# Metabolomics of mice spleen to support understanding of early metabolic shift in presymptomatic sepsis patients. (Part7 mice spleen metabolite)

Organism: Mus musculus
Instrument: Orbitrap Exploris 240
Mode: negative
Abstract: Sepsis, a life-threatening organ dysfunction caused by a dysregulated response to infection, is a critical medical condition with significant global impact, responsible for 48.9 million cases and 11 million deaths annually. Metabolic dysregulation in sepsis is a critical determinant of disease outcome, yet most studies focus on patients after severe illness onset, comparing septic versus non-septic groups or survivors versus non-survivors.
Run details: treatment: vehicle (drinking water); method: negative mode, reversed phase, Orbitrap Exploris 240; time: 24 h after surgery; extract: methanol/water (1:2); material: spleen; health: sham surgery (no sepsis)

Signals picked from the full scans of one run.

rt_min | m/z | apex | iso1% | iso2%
4.84 | 125.873 | 4.6e5 | - | -
4.84 | 382.173 | 4.1e5 | 18 | -
4.84 | 217.866 | 3.2e5 | - | -
4.84 | 127.870 | 2.9e5 | - | -
4.84 | 219.845 | 1.6e5 | - | -
4.84 | 207.837 | 1.5e5 | - | -
4.84 | 205.840 | 1.4e5 | - | -
4.84 | 197.808 | 8.7e4 | - | -
4.84 | 161.850 | 6.8e4 | - | -
4.84 | 195.811 | 6.5e4 | - | -
4.84 | 223.902 | 6.3e4 | - | -
4.84 | 303.913 | 6.1e4 | - | -
4.84 | 163.847 | 6.1e4 | - | -
4.84 | 170.833 | 5.8e4 | - | -
4.84 | 257.819 | 5.5e4 | - | -
4.86 | 199.072 | 1.0e5 | - | -
4.86 | 628.270 | 8.4e4 | - | -
4.87 | 277.086 | 3.7e5 | 11 | 5
4.87 | 515.146 | 1.4e5 | - | -
4.87 | 561.152 | 1.1e5 | - | -
4.87 | 307.856 | 1.1e5 | - | -
4.88 | 730.365 | 3.8e5 | 45 | 8
4.88 | 888.443 | 1.8e5 | 45 | -
4.88 | 343.199 | 1.7e5 | - | -
4.88 | 393.040 | 1.5e5 | - | -
4.88 | 418.144 | 1.4e5 | - | -
4.88 | 258.146 | 1.1e5 | - | -
4.88 | 429.016 | 1.1e5 | - | -
4.88 | 431.014 | 6.6e4 | - | -
4.88 | 403.068 | 5.8e4 | - | -
4.89 | 172.868 | 1.2e5 | - | -
4.89 | 438.211 | 1.1e5 | - | -
4.89 | 315.168 | 6.6e4 | - | -
4.89 | 845.392 | 5.6e4 | - | -
4.90 | 126.881 | 2.1e5 | - | -
4.90 | 601.248 | 1.8e5 | 28 | -
4.90 | 170.871 | 1.6e5 | - | -
4.90 | 302.172 | 1.6e5 | - | -
4.90 | 128.878 | 1.5e5 | - | -
4.90 | 187.861 | 1.2e5 | - | -
4.90 | 183.848 | 1.2e5 | - | -
4.90 | 257.914 | 8.2e4 | - | -
4.90 | 329.183 | 6.5e4 | - | -
4.90 | 376.067 | 6.4e4 | - | -
4.90 | 197.890 | 6.0e4 | - | -
4.91 | 637.343 | 4.5e5 | 27 | -
4.91 | 613.278 | 1.5e5 | - | -
4.91 | 357.225 | 1.1e5 | - | -
4.91 | 695.349 | 1.0e5 | - | -
4.91 | 766.401 | 8.7e4 | - | -
4.92 | 315.204 | 2.2e5 | - | -
4.92 | 358.047 | 2.1e5 | - | -
4.92 | 348.018 | 1.6e5 | - | -
4.92 | 773.454 | 1.5e5 | - | -
4.92 | 800.440 | 1.1e5 | 76 | -
4.92 | 359.055 | 9.5e4 | - | -
4.92 | 823.444 | 8.9e4 | 83 | -
4.92 | 819.461 | 8.1e4 | - | -
4.94 | 227.067 | 4.9e5 | - | -
4.94 | 371.990 | 4.4e5 | - | -
4.94 | 263.044 | 4.3e5 | - | -
4.94 | 487.234 | 3.6e5 | 52 | -
4.94 | 361.961 | 3.0e5 | - | -
4.94 | 273.073 | 2.5e5 | - | -
4.94 | 351.932 | 1.3e5 | - | -
4.94 | 815.429 | 1.2e5 | 85 | -
4.94 | 265.041 | 1.2e5 | - | -
4.94 | 568.140 | 1.2e5 | - | -
4.94 | 466.279 | 9.9e4 | - | -
4.94 | 290.063 | 9.1e4 | - | -
4.94 | 363.958 | 8.6e4 | - | -
4.94 | 331.162 | 6.5e4 | - | -
4.94 | 353.929 | 6.3e4 | - | -
4.95 | 643.318 | 3.9e5 | 31 | -
4.95 | 694.315 | 3.5e5 | 29 | -
4.95 | 396.026 | 2.9e5 | - | -
4.95 | 385.998 | 2.3e5 | - | -
4.95 | 357.251 | 1.6e5 | - | -
4.95 | 375.969 | 1.5e5 | - | -
4.95 | 301.152 | 1.3e5 | - | -
4.95 | 409.257 | 1.1e5 | - | -
4.95 | 455.262 | 9.5e4 | - | -
4.95 | 445.234 | 9.0e4 | - | -
4.95 | 351.029 | 7.2e4 | - | -
4.95 | 387.995 | 6.1e4 | - | -
4.95 | 472.253 | 5.8e4 | - | -
4.96 | 239.903 | 2.0e5 | - | -
4.96 | 248.887 | 8.1e4 | - | -
4.97 | 102.949 | 3.4e5 | - | -
4.97 | 420.225 | 3.0e5 | 23 | -
4.97 | 336.859 | 2.4e5 | 12 | -
4.97 | 136.910 | 2.4e5 | - | -
4.97 | 180.900 | 2.2e5 | - | -
4.97 | 326.830 | 9.4e4 | - | -
4.97 | 182.897 | 7.4e4 | - | -
4.97 | 189.858 | 7.1e4 | - | -
4.97 | 258.916 | 6.9e4 | - | -
4.97 | 193.877 | 6.3e4 | - | -
4.98 | 766.386 | 4.3e5 | 36 | -
4.98 | 695.422 | 1.9e5 | 79 | -
